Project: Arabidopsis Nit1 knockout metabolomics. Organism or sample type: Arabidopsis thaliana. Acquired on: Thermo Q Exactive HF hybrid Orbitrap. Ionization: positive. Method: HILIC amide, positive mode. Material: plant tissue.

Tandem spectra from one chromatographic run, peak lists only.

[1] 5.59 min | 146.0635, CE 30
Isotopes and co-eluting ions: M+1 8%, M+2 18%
55.0546:32 61.0110:32 65.0056:16 82.0653:27 86.0600:9 87.0264:21 98.0604:22 101.0422:27 129.0372:12 146.0614:100

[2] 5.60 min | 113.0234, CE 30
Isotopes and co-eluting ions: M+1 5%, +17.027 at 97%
67.0179:1 70.0654:1 71.0686:2 95.0129:1 113.0234:100

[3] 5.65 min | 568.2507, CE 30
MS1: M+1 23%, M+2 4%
112.0505:100

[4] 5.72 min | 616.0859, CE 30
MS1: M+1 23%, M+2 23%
82.0652:5 85.0284:8 87.0264:7 127.0389:3 128.0529:11 130.0686:14 132.0478:100 145.0497:4 178.0357:3 374.0763:6

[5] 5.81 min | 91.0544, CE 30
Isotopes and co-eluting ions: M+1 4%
65.0388:16 91.0543:100

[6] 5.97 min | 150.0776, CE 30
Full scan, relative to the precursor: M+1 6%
150.0552:1 150.0775:100 150.0995:1 150.1063:1

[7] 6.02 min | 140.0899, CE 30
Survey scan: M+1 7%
97.0841:7 113.0790:2 140.0898:100

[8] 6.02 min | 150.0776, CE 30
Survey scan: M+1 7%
68.0496:1 150.0776:100

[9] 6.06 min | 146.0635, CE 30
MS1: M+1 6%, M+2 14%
55.0546:33 61.0109:28 65.0058:6 82.0655:36 87.0264:28 98.0601:23 101.0423:30 128.0489:7 129.0371:5 146.0611:100

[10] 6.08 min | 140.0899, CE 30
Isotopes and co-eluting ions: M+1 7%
97.0841:7 113.0789:2 140.0899:100

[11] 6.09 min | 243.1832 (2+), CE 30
62.0603:19 81.0700:6 102.0915:100 123.1169:34 140.0709:4 213.1998:5 243.1830:94 302.1964:56 303.2003:5 424.3056:12

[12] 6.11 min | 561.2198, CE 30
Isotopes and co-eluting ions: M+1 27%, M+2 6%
60.0559:100

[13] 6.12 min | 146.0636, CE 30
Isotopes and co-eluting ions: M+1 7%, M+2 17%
55.0546:58 61.0109:32 75.0265:8 81.0339:8 82.0654:41 87.0264:34 98.0601:32 101.0419:41 128.0494:8 146.0615:100

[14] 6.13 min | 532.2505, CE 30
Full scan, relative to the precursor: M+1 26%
60.0559:100 201.0549:4 335.0909:3 355.1172:4 367.1179:4

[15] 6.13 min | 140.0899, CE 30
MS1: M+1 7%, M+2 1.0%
97.0841:7 113.0790:2 140.0899:100

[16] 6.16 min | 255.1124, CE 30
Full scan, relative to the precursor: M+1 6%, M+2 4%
60.0559:100 124.0395:2

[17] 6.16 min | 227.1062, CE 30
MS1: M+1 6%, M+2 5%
196.0639:100

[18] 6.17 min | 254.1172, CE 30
59.0607:100

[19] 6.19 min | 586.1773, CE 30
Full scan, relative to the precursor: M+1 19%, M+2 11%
196.0640:100 391.1206:6

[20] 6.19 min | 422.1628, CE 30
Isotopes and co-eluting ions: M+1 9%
196.0641:100 227.1063:11

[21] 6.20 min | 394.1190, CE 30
100.0760:2 196.0641:95 197.0670:100 198.0592:84 199.0627:77

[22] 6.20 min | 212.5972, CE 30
51.3304:4 81.2036:5 84.4564:5 126.2971:4 143.9143:5 196.0642:100

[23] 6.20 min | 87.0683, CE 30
70.0651:100

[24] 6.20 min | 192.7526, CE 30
133.0643:48 161.0602:100

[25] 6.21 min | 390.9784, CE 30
196.0640:100

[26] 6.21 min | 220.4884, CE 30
52.0782:23 90.0551:100 125.8919:22 142.0046:28 174.9966:29 190.0724:37 218.0139:52 218.0342:28

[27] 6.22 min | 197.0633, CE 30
100.0758:2 101.0792:6 115.0950:3 153.0411:1 197.0667:100

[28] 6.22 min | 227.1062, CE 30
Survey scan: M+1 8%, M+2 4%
196.0640:100

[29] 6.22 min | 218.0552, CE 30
114.0912:100 145.0007:25 203.2165:21

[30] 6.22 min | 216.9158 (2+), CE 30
54.0423:7 57.0703:10 58.0735:6 95.0491:23 96.0525:27 106.0481:9 142.9960:65 143.9995:100 160.0226:54 161.0259:92

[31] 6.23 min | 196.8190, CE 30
100.0759:40 101.0792:100 115.0951:47 153.0415:17

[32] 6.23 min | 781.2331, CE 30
196.0640:100 391.1205:20

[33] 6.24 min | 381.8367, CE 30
74.0412:23 140.9581:25 217.2611:100 220.1189:58 302.1939:28

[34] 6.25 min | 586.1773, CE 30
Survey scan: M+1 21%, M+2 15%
196.0640:100 213.9374:3 391.1212:9

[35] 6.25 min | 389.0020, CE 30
194.1540:100 196.0633:11 199.8545:8 218.0930:8 304.2188:10

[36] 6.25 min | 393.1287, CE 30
196.0640:100 197.0671:11 198.0592:77

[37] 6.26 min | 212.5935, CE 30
89.9141:7 149.9092:8 160.9438:8 196.0637:100

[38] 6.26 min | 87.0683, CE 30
50.6971:100

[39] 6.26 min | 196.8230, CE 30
71.0687:11 100.0758:40 101.0792:100 115.0949:49 152.0376:10 153.0409:20

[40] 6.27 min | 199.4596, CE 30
71.0684:8 100.0758:31 101.0792:100 110.0069:10 115.0950:49 154.0328:8 155.0366:15

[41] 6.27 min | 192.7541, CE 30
50.9983:60 59.7706:58 98.7251:68 161.0596:100 180.6734:70

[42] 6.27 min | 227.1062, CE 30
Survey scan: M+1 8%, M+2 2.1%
196.0641:100

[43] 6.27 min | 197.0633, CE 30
100.0758:2 101.0792:5 115.0950:3 153.0414:1 197.0667:100

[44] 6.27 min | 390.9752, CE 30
196.0640:100

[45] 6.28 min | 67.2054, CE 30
58.3635:88 59.9871:100 60.1520:100

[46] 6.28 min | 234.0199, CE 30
234.0199:100

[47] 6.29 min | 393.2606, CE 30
196.0640:100 197.0672:11 198.0592:78

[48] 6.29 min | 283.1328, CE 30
88.0758:100 196.0640:45 283.1320:3

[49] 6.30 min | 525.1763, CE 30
150.0551:78 168.0657:100 330.1185:7

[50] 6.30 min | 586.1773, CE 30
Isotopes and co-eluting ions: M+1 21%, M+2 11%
196.0640:100 391.1207:7

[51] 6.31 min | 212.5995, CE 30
93.5774:7 100.9341:8 196.0639:100 204.1765:9

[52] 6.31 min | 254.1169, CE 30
59.0607:100

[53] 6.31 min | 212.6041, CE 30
56.9587:10 79.0808:10 106.8634:10 196.0643:100

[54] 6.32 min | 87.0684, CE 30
53.8972:40 61.9119:43 70.0653:100

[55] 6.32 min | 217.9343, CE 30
114.0916:86 213.8842:100

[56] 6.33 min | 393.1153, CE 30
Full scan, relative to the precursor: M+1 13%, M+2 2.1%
196.0640:100 197.0673:10 198.0591:77

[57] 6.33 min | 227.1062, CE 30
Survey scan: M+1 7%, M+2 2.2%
196.0640:100

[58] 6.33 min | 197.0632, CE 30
100.0758:2 101.0791:5 108.0113:1 115.0950:3 153.0409:1 197.0667:100

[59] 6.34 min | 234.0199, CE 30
214.9536:2 234.0199:100

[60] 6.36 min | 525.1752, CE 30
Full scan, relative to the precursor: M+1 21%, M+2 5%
150.0550:69 168.0656:100 330.1183:8
